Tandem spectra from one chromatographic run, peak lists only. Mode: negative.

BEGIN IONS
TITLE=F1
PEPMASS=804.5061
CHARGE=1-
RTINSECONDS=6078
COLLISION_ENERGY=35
714.5626 44
758.8441 39
759.7341 208
760.5009 999
778.1431 47
788.5519 74
END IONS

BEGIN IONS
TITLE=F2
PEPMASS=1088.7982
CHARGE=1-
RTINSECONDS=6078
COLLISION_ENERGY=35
428.5001 104
479.4507 47
509.5799 79
708.3620 89
714.6519 140
758.3916 60
759.6919 52
760.5563 159
790.3295 55
1006.5421 54
1019.8499 44
1042.5837 41
1044.5513 999
1045.2012 71
1046.7217 35
1072.4449 53
1073.7660 80
END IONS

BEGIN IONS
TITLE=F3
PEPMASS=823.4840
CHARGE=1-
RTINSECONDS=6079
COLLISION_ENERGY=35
290.0760 74
308.3060 54
334.6772 55
479.4138 80
491.7228 108
494.4481 90
533.4487 58
582.9824 62
671.4595 58
685.5508 71
706.2819 92
728.5966 120
763.5441 57
778.3725 798
779.4487 86
786.6385 303
787.7813 819
788.5984 600
789.7613 137
796.2393 179
806.1959 999
807.0044 108
END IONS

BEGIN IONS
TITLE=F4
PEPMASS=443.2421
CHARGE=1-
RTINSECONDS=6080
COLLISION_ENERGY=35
145.0445 99
179.2209 60
253.0542 65
293.0602 72
325.0538 62
328.7438 75
337.1061 60
348.3640 59
351.3271 98
365.3795 165
371.3198 135
387.3478 999
389.0555 162
389.7007 213
399.2537 594
407.3217 760
413.4669 122
415.2704 85
424.6855 439
425.5186 533
435.1999 73
436.9319 115
END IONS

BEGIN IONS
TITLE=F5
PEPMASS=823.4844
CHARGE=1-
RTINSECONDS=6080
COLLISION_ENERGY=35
306.1552 84
459.5538 84
467.5546 74
492.2457 118
513.2686 70
554.1868 88
555.1932 122
562.5705 65
582.4537 268
583.2831 116
607.3647 127
731.3088 75
760.5294 93
771.7130 137
776.6316 231
777.6132 484
779.6608 72
786.5429 999
787.6559 608
789.4821 81
804.6448 644
805.6496 483
END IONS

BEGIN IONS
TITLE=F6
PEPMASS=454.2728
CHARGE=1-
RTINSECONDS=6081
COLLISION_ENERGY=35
407.4765 96
408.4303 999
END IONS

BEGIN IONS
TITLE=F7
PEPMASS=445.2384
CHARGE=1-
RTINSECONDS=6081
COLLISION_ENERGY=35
206.1745 64
275.3146 195
341.3553 81
359.3218 49
362.3127 47
365.3824 193
372.7850 102
373.6944 83
374.6985 71
381.0628 999
383.4413 40
389.3665 57
400.1220 157
401.4065 587
407.4121 76
409.3238 133
417.2887 140
426.4202 107
427.3896 245
429.4634 134
438.4801 71
439.5141 45
END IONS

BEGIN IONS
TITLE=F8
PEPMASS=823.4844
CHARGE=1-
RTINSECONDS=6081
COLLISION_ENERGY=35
365.2314 60
415.0883 49
478.3128 72
494.1748 56
508.0945 101
545.3721 62
555.3364 97
566.3698 147
580.3799 45
591.7142 60
702.8240 53
762.8262 81
777.9297 488
778.6321 247
779.6573 92
781.1605 49
786.3391 375
787.5244 999
788.5722 617
805.5996 274
806.4111 463
808.6323 60
END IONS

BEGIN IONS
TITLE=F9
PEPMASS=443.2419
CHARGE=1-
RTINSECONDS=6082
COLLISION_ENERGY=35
316.1426 172
337.2631 269
342.3080 123
353.3378 149
359.1952 414
382.3018 171
384.3282 130
385.4411 137
387.2992 674
388.3504 229
397.2789 187
398.3673 129
399.4158 850
402.4678 238
405.3524 144
407.3968 640
415.2298 334
416.2846 118
425.2868 999
428.3518 124
435.3874 190
437.3158 524
END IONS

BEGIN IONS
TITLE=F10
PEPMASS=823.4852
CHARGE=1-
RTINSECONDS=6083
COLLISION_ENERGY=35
555.3163 47
582.3138 104
583.3290 53
776.6614 302
777.5602 156
786.5620 999
787.6088 699
788.5824 66
804.5588 153
805.4903 222
END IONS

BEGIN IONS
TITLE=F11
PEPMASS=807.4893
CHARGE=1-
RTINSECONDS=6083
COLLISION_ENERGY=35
555.3277 46
758.4700 33
759.8945 198
760.5556 872
761.5495 999
779.4080 37
788.6671 67
789.5525 43
END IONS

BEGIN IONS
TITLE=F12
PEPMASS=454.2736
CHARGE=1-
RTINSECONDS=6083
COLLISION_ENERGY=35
200.9469 32
408.4604 999
435.3789 50
END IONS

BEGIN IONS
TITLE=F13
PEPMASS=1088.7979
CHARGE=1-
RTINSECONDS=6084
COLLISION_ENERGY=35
458.3960 37
496.1840 36
713.4813 123
758.2501 84
759.5060 105
760.3946 176
775.9830 52
778.3385 30
790.8863 43
944.3982 57
1011.0129 93
1043.1543 132
1044.1265 482
1044.8698 999
1046.3484 52
1053.8835 52
1054.6824 65
1073.1217 52
END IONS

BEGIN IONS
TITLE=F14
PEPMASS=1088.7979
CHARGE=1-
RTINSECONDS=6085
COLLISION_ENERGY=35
474.1828 31
669.6953 32
727.7241 57
740.4512 37
749.2328 57
758.4662 82
759.5067 135
777.1866 46
838.8549 34
864.3301 39
873.8427 56
1015.5620 34
1021.4930 55
1043.6267 999
1044.2856 77
1053.6593 67
1071.7476 165
END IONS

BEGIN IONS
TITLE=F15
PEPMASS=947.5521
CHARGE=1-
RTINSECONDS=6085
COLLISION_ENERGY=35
431.3938 69
441.4189 47
459.5197 64
487.5069 56
505.4350 93
515.4346 74
533.4940 122
783.7093 52
801.5632 999
929.3179 37
END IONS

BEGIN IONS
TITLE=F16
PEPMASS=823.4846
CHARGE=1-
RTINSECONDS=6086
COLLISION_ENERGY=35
429.1606 59
479.3493 76
487.7066 40
493.3336 52
494.2172 121
549.4489 44
582.2791 142
600.3548 52
685.2276 71
737.8069 91
759.5583 50
761.6514 39
777.6337 365
778.5506 347
780.5471 47
786.7036 508
787.6523 999
788.6157 386
795.6072 62
805.4058 364
806.5988 472
808.3491 43
END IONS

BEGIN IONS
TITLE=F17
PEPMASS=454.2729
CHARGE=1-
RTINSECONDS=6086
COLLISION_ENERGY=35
407.3471 66
408.3401 999
END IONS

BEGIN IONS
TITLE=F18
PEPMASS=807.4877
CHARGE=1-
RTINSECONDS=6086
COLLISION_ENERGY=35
554.4284 75
555.3632 81
664.5773 45
715.5025 51
745.3535 51
760.4363 680
761.4698 999
763.7555 38
771.1191 53
778.4341 52
789.1086 165
790.0503 33
END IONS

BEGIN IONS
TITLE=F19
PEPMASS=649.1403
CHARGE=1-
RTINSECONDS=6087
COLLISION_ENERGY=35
411.0617 96
463.1826 68
479.4816 117
533.2731 146
535.7070 138
560.2698 99
561.5001 71
563.8427 147
572.0934 96
587.8189 183
593.4897 89
594.5593 739
595.6044 252
603.4744 297
604.4697 151
605.3584 999
612.9002 163
620.6630 102
621.7261 100
630.9844 207
631.8062 108
633.6805 148
END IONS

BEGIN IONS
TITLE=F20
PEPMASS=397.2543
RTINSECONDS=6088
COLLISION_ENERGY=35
186.9431 48
219.0133 52
221.1731 71
247.0710 73
281.2714 53
291.3644 103
295.3674 75
296.2422 46
300.0149 55
335.3914 368
339.2400 248
343.3141 999
353.3085 798
354.0780 145
355.4222 47
359.0909 156
361.2022 203
369.3884 114
377.4346 60
378.3234 58
379.3966 997
381.3460 149
END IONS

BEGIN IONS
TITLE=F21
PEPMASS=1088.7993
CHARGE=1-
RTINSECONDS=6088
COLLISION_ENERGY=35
601.5668 37
712.7646 80
713.5398 100
758.3981 73
759.4433 195
852.4280 36
955.6307 54
981.0171 39
989.3488 62
1017.5847 75
1043.6565 999
1071.8831 101
END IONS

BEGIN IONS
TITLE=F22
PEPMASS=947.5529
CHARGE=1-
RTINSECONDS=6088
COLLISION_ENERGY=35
459.3345 40
487.4133 83
505.4216 124
515.4615 75
533.3123 91
783.5344 35
801.5197 999
929.5899 46
END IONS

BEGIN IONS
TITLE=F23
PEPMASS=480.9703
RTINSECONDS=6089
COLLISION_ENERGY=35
169.0050 778
218.9795 231
230.9266 75
277.2779 87
281.0834 999
283.3007 240
331.0837 667
352.2105 66
354.4230 62
396.3230 78
418.3544 94
421.0220 71
423.4966 68
434.3987 735
435.3599 299
436.1826 163
437.1029 130
443.3870 74
449.3235 692
462.2075 184
463.3229 494
464.4399 210
END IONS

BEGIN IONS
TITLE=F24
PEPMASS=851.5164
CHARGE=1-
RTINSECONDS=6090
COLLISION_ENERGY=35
474.4500 155
539.2483 110
598.3047 185
667.5902 208
686.7516 179
703.6922 308
704.5989 423
705.5550 389
731.3049 114
738.7033 146
745.7289 233
752.8896 271
756.6386 174
767.4882 158
800.4397 115
804.3184 554
805.4449 999
808.0634 210
831.0305 230
832.2175 197
833.0987 553
833.8089 169
END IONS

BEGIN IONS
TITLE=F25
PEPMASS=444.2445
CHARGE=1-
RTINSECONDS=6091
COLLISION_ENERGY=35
206.2238 105
213.0766 124
338.2911 112
343.9967 166
353.2331 163
354.2985 162
381.4322 125
387.4122 728
388.3826 418
389.3680 159
390.4645 196
397.4885 104
399.4321 719
400.2307 518
407.3265 296
408.2299 291
409.1230 121
411.3418 110
413.1358 341
425.3630 999
430.0325 117
441.2647 131
END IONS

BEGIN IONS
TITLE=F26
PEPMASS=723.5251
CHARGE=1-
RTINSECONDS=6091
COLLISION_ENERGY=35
295.2421 226
297.3573 187
315.1631 469
387.3581 999
479.6618 246
537.7639 443
569.9948 337
603.5250 367
650.6910 273
653.4151 212
661.6302 265
662.8193 362
664.3687 354
669.1774 253
677.8536 463
680.6940 272
687.4150 396
692.5375 291
695.0355 207
704.8196 822
705.5727 286
706.5593 193
END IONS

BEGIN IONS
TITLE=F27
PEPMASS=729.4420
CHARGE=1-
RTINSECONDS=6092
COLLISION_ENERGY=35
279.3329 925
285.2825 69
291.2210 56
295.2304 62
329.1616 56
401.1227 193
405.2612 142
416.7611 71
423.3181 64
487.2438 379
611.5731 72
652.5205 70
667.5281 60
682.5944 586
683.6840 283
684.8190 289
685.5312 999
696.7238 61
697.5613 113
710.4899 62
711.4603 312
712.9175 66
END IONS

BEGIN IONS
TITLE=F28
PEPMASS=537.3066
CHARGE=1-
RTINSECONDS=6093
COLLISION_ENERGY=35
255.0790 54
283.1303 156
292.8891 56
335.3091 54
343.0536 98
391.3925 192
407.2681 58
409.5002 67
439.8311 56
452.5184 92
459.4510 85
490.4687 74
492.7217 170
493.5423 343
495.3358 81
499.4144 104
509.2834 55
517.1860 175
518.3664 145
519.5020 674
520.3335 105
521.3575 999
END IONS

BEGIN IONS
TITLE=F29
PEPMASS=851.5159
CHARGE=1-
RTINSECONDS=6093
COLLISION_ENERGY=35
437.1896 187
479.5005 202
520.1857 224
537.8477 220
544.6730 197
597.1963 210
608.0867 204
619.8350 211
703.6466 408
704.6612 905
738.0705 230
787.0241 255
804.5377 634
805.4294 809
806.0780 431
806.7343 201
807.5667 319
814.6588 322
815.9756 225
832.5759 703
833.5363 999
834.4062 499
END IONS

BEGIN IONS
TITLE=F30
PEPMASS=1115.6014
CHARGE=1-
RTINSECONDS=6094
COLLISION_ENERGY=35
634.5288 467
703.6730 123
772.7674 221
784.2451 163
790.1358 238
803.5961 112
827.8495 135
935.7772 244
939.6260 244
941.9698 89
1028.0447 440
1041.7939 999
1051.9060 242
1055.4211 251
1056.1628 67
1069.2708 228
1071.7487 123
1072.7610 200
1079.8706 157
1096.9937 276
1098.7250 318
END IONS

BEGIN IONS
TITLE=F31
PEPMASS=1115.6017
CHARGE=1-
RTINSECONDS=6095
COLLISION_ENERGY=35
425.2761 88
471.5270 664
741.1107 790
784.3951 286
810.7871 250
819.7000 999
853.6006 774
873.9332 158
943.6678 225
948.3834 140
969.7299 373
971.2015 151
1054.8678 237
1068.9106 820
1069.8405 212
1078.7762 273
1096.7430 88
1097.8992 719
END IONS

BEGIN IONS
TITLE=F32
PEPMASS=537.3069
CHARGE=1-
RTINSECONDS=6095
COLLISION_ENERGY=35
207.2605 39
283.1583 92
335.1631 44
351.0338 62
367.1400 79
375.2582 38
390.3996 112
407.3837 48
424.2713 42
428.1738 75
455.0604 38
465.3770 39
475.6506 282
477.3682 39
479.6514 115
493.2734 258
500.4906 96
501.5245 130
517.0862 170
519.3369 738
520.2727 44
521.3467 999
END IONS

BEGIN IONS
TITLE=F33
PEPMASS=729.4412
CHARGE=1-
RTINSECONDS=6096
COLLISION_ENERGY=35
269.1500 41
279.3113 487
313.2020 66
325.0307 32
329.2598 38
373.1403 99
401.2518 124
405.3411 102
449.3322 30
467.3715 53
487.1645 331
581.4320 41
611.5942 30
667.4333 55
669.5995 112
682.6783 200
683.5022 82
685.4885 999
697.6138 47
699.5400 49
711.3040 137
END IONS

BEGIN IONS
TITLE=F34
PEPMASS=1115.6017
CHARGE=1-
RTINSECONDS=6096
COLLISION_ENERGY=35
346.1793 63
414.3047 38
688.5562 61
785.6620 193
786.7763 999
831.6482 111
863.5203 137
873.6036 130
877.9205 42
941.5358 84
944.1405 67
1039.4598 186
1070.1880 348
1072.8733 338
1097.2811 65
1098.5435 88
1099.5503 146
1100.1852 186
END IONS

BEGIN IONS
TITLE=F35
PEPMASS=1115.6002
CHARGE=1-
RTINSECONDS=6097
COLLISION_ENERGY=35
340.3236 175
507.3465 137
529.4327 197
731.3716 154
750.7456 221
769.8092 234
784.2939 999
829.6943 214
832.8208 220
833.8660 214
837.4084 144
876.7048 287
945.1533 148
971.8323 136
1013.7988 141
1037.8009 157
1068.7347 313
1072.7213 201
1079.4095 150
1095.7108 189
1096.9144 307
1113.2544 135
END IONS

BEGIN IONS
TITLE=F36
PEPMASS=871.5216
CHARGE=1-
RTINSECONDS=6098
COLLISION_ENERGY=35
497.4396 30
505.3553 56
598.5873 219
599.3974 158
600.4449 106
601.3696 35
627.2827 32
669.4061 33
707.5237 189
725.5239 174
824.5583 55
825.4407 66
827.1093 55
827.7496 331
837.5272 136
839.0192 45
852.5515 999
853.5440 356
854.4653 99
END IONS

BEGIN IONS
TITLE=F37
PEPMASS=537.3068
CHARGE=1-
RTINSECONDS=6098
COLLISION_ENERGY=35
268.9882 47
278.9199 71
310.7886 72
312.0950 54
340.0822 129
369.3470 134
437.0616 72
445.2427 53
474.3350 80
475.3782 183
491.3714 73
493.5618 184
499.3012 256
505.3156 68
517.4153 254
518.4949 243
519.3827 999
520.3407 444
521.4464 801
522.3149 91
527.9388 58
533.4245 117
END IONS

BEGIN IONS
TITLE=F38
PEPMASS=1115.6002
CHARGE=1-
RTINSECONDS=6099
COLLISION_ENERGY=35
471.3112 184
480.5500 140
714.7949 132
732.3541 188
786.0352 694
786.7761 501
885.0062 86
960.3549 100
971.2186 120
986.7479 302
998.7260 107
1011.9639 439
1013.9952 203
1051.6760 120
1056.0315 222
1057.7229 156
1069.6907 607
1072.6521 213
1094.2115 176
1097.6257 557
1098.7341 999
1100.0289 178
END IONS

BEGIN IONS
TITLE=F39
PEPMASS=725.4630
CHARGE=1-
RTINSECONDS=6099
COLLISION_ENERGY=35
267.1495 31
285.2420 70
311.3600 42
413.4064 80
431.4406 112
579.5343 999
681.5558 72
707.3682 141
END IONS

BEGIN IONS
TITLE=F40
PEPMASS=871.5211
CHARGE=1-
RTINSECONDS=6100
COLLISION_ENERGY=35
343.0667 46
431.5085 37
505.4913 121
561.4860 32
585.3096 42
598.2781 165
599.3203 314
600.3337 78
641.6694 49
696.1639 32
707.4966 653
725.5385 492
827.5554 999
835.2624 33
837.5639 45
852.5895 745
853.5905 380
854.6310 73
END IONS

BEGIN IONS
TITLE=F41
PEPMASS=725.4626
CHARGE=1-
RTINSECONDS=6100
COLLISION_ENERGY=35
285.3211 91
413.4443 127
431.3536 184
561.3802 41
579.6061 999
639.6611 31
681.5970 31
707.4799 194
END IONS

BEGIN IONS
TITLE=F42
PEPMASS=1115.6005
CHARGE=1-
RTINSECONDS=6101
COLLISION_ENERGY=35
427.7013 90
460.1662 71
462.2466 54
597.2823 53
696.4998 137
784.6689 143
785.7600 328
786.6201 169
790.6553 366
808.4951 181
817.4973 154
862.7219 333
874.5151 196
997.8241 141
999.8290 74
1042.1484 202
1055.7330 99
1066.6857 78
1072.5605 176
1098.3767 999
1099.1212 272
1099.9065 312
END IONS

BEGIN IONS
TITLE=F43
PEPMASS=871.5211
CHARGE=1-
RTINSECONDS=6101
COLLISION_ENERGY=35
505.4008 162
506.4116 48
600.2714 70
707.5346 654
708.6646 373
725.5237 313
726.5432 289
827.5352 999
828.6555 172
853.5703 233
854.6631 88
END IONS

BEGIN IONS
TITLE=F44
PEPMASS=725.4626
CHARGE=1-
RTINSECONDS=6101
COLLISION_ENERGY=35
267.2101 42
285.2779 79
413.2874 83
431.4330 202
432.4884 38
561.5529 52
579.5186 999
580.6290 289
682.4612 53
707.5427 103
708.6199 51
END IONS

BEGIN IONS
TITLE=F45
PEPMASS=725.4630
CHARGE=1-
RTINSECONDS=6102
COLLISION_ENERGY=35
285.2812 100
311.3883 38
315.0575 37
413.4135 112
431.2646 150
579.5676 999
707.5504 132
END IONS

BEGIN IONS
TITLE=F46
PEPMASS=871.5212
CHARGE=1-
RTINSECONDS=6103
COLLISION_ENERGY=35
505.4357 143
561.5782 39
598.3442 114
599.2792 155
600.3521 95
627.3586 48
678.4323 41
702.6618 33
706.8221 33
707.6462 999
725.6211 660
827.5524 828
837.6030 130
852.6232 582
853.5295 357
854.5667 107
END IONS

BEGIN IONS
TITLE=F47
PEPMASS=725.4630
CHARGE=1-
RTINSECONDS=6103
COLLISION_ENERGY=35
267.2723 32
285.2689 97
311.3652 38
413.3749 94
431.4611 144
432.3873 44
579.5463 999
580.5274 340
707.5048 169
708.5062 36
END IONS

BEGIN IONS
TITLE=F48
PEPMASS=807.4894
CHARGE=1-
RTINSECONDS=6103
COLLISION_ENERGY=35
760.4371 999
761.4435 326
788.4384 47
END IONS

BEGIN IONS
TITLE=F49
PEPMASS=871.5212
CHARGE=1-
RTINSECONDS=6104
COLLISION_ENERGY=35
505.4349 128
506.4414 41
561.5272 60
600.3298 58
601.3713 38
707.5385 999
708.5557 544
725.5364 444
726.6264 252
827.5627 227
828.6392 201
838.4545 38
853.5354 409
854.6135 146
END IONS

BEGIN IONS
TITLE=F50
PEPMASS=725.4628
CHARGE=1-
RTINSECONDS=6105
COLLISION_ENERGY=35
267.0255 46
285.2914 127
311.3773 53
413.3439 109
414.3923 32
431.4006 228
432.3560 94
561.4186 74
579.5209 999
580.5710 309
707.5365 152
708.6447 45
END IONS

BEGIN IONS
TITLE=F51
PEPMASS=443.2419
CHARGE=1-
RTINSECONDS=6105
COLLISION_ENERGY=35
179.0256 92
273.3025 69
284.9768 92
303.0720 97
335.3182 112
353.2504 102
355.3436 139
373.0849 112
381.6571 78
383.4336 72
389.4139 282
397.1513 81
398.4782 126
399.3800 298
401.2101 326
403.4171 93
407.2889 999
415.4731 110
424.4038 299
425.2670 380
427.4367 123
437.3284 210
END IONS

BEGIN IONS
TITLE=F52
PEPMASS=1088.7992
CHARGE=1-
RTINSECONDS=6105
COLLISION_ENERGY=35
711.8343 53
712.4742 378
713.6150 264
714.7293 35
740.3381 88
741.6867 115
758.4681 578
759.5042 262
789.0547 73
853.5197 60
884.8695 46
925.3988 54
946.5372 32
1026.8961 57
1027.9871 35
1029.0177 40
1031.9357 35
1042.6846 753
1043.5497 999
1044.2417 143
1053.9269 43
1071.7556 33
END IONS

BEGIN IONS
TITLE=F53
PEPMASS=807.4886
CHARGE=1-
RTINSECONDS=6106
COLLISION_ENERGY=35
277.2848 127
431.8546 32
476.4070 33
478.4317 79
483.5876 45
513.2695 103
555.3112 94
598.5499 33
638.2463 32
660.6420 35
680.8641 44
731.9107 36
744.5163 68
760.4242 85
761.4941 999
762.5090 673
764.4945 100
771.7100 48
779.8350 54
789.5305 208
790.6534 161
791.6896 47
END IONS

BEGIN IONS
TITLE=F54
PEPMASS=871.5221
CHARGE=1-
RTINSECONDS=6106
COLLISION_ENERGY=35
505.5812 89
562.6838 42
600.1411 45
602.4219 47
707.5010 999
708.5771 659
725.5073 431
726.5963 445
754.3481 46
826.4879 72
827.6939 40
828.6935 103
839.5254 32
852.6684 41
853.4935 121
854.7831 72
END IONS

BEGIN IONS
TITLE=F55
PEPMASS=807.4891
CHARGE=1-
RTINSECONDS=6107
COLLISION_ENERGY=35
246.7971 57
277.8711 116
483.1537 197
484.3336 57
513.1259 112
514.3180 123
522.3138 97
524.6103 85
605.3146 71
652.8386 59
675.7551 63
719.7302 90
734.2208 124
744.2437 90
751.7355 70
761.4992 999
762.4035 617
764.7606 128
765.6674 80
775.3050 72
789.4251 317
790.4745 293
END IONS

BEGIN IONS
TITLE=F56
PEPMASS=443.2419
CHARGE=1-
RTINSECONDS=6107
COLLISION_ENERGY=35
277.1631 55
295.2207 96
317.3818 70
324.0462 59
335.3856 103
337.3471 91
347.3050 76
355.2469 64
359.2474 90
369.2163 54
381.3775 75
382.6745 73
383.2798 82
387.4415 999
388.6556 78
389.7351 109
399.4237 343
407.4651 354
411.3231 53
424.4514 312
425.5007 514
436.8957 112
END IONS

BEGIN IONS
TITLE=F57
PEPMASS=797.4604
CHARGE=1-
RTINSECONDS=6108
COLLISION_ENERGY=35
277.1850 49
465.2619 34
466.1956 31
750.5601 999
751.5190 411
760.4308 34
END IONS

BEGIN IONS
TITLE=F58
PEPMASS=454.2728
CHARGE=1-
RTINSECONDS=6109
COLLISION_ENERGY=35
407.9065 999
435.3016 90
436.1799 97
END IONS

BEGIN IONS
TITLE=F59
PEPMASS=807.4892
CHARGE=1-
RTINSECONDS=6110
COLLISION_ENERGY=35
252.9408 71
379.3268 105
450.0297 78
477.9955 71
483.2064 73
513.1380 303
514.1086 95
545.4709 93
555.4360 356
556.3557 105
689.5473 83
743.2643 114
744.3172 158
747.9195 110
760.8932 490
761.5851 999
762.5672 684
763.5952 98
764.5400 205
783.5626 89
789.7082 450
790.6735 351
END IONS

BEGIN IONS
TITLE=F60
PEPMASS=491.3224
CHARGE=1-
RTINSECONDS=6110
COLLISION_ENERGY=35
147.0340 111
255.1910 404
297.1995 200
311.0190 112
325.2728 128
357.1860 210
359.7127 209
369.2755 237
403.3495 676
406.0674 170
445.4874 265
446.7142 664
447.6576 691
449.3573 192
455.3260 791
456.2964 349
471.3754 151
472.4438 248
473.5409 999
474.6754 221
475.4853 349
486.1067 153
END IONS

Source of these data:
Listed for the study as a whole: Petroselinum crispum, blank sample
Mass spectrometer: LTQ-FT (Thermo Fisher Scientific)
This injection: treatment: cultivation shelf grown, 34S labeled; organism: Petroselinum crispum; tissue: shoot
Title: LC-MS analysis of parsley
Repository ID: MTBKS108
